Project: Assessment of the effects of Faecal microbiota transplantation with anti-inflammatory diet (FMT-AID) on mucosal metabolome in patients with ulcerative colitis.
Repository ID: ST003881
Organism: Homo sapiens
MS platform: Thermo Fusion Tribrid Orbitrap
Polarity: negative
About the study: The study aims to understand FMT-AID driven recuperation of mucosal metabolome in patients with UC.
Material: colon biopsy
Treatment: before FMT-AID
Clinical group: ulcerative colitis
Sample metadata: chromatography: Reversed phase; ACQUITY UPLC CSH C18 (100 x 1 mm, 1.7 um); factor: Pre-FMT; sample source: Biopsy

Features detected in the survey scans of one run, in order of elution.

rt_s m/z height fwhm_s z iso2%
6 199.8049 1.8e4 21 - -
8 116.9305 1.5e4 21 - -
13 443.8659 1.6e4 19 - -
15 130.0872 1.6e4 21 - -
17 88.9879 1.5e4 21 - -
20 84.0089 1.8e4 24 - -
22 255.8223 1.5e5 28 - -
24 257.8194 1.5e5 28 - -
24 136.8630 1.3e5 7 - -
24 259.8164 5.2e4 26 - -
24 91.0052 2.3e4 21 - -
25 205.8397 1.3e5 28 - -
25 207.8368 1.2e5 28 - -
27 168.8362 3.3e4 5 - -
29 386.9402 2.1e5 5 - -
29 402.9176 2.0e5 5 - -
29 114.9887 2.0e5 7 - -
29 173.9262 1.5e5 5 - -
29 164.9273 1.5e5 7 - -
29 100.9336 1.4e5 7 - -
29 129.9363 1.3e5 5 - -
29 146.9612 1.2e5 9 - -
29 216.9373 1.2e5 7 - -
29 102.9887 9.3e4 5 - -
29 226.9182 9.1e4 7 - -
29 264.9278 9.0e4 7 - -
29 470.9051 6.7e4 7 - -
29 134.8946 6.1e4 5 - -
29 178.9490 4.7e4 9 - -
29 422.9419 1.5e4 24 - -
31 202.1199 2.5e5 5 - -
31 216.1356 1.7e5 5 - -
31 232.1305 1.4e5 5 - -
31 158.9826 4.2e4 7 - -
32 310.9281 2.6e5 5 - -
32 446.9037 2.2e5 5 - -
32 430.9293 1.5e5 9 - -
32 462.8787 1.4e5 5 - -
32 173.0068 9.6e4 7 - -
32 238.9321 5.2e4 10 - -
32 167.0939 3.9e4 9 - -
34 142.9962 1.9e5 9 - -
34 281.0736 1.7e5 7 - -
34 349.0613 1.6e5 7 - -
34 112.9821 6.9e4 10 - -
36 229.0600 1.1e5 7 - -
38 309.0800 2.7e5 5 - -
38 393.0417 2.5e5 5 - -
38 212.9212 1.9e5 7 - -
38 409.0157 1.9e5 5 - -
38 377.0676 1.1e5 7 - -
38 238.0238 8.7e4 7 - -
41 79.9572 2.7e5 7 - -
41 251.9895 2.7e5 8 - -
41 143.0350 2.5e5 8 - -
41 113.0244 2.5e5 8 - -
41 239.0168 2.2e5 8 - -
41 219.0622 2.0e5 7 - -
41 302.1015 1.7e5 7 - -
41 267.9635 8.0e4 10 - -
41 130.0510 7.5e4 15 - -
43 103.0244 2.0e5 7 - -
43 323.0478 1.9e5 10 - -
43 189.0191 1.8e5 7 - -
43 133.0117 1.5e5 7 - -
43 188.0227 1.5e5 7 - -
43 200.0355 1.0e5 7 - -
43 173.4681 9.1e4 10 - -
45 248.0622 2.4e5 7 - -
45 157.0157 2.1e5 7 - -
45 189.0882 2.0e5 5 - -
45 201.0229 1.8e5 7 - -
45 206.0218 1.2e5 7 - -
45 274.1413 1.1e5 10 - -
45 202.0248 1.0e5 7 - -
45 161.0241 1.0e5 7 - -
45 160.0279 9.0e4 7 - -
45 428.0583 8.3e4 14 - -
46 220.0827 2.4e5 5 - -
46 266.0051 2.4e5 8 1 -
46 275.0729 2.2e5 8 - -
46 101.0244 1.8e5 24 - -
46 185.0568 1.6e5 8 - -
46 166.9729 1.4e5 6 - -
46 117.0000 1.1e5 8 - -
46 243.9665 9.6e4 8 - -
46 145.0317 8.8e4 7 - -
46 390.0929 8.5e4 10 - -
48 290.0999 2.6e5 8 - -
48 107.0157 2.2e5 17 - -
48 229.0831 2.2e5 5 - -
48 247.0575 2.2e5 8 - -
48 247.0939 2.2e5 5 - -
48 249.0405 2.2e5 6 - -
48 161.0262 1.5e5 6 - -
48 327.0104 1.4e5 6 - -
48 303.1315 1.4e5 5 - -
48 280.0360 1.1e5 7 - -
48 480.1133 1.0e5 7 - -
48 229.0467 1.0e5 8 - -
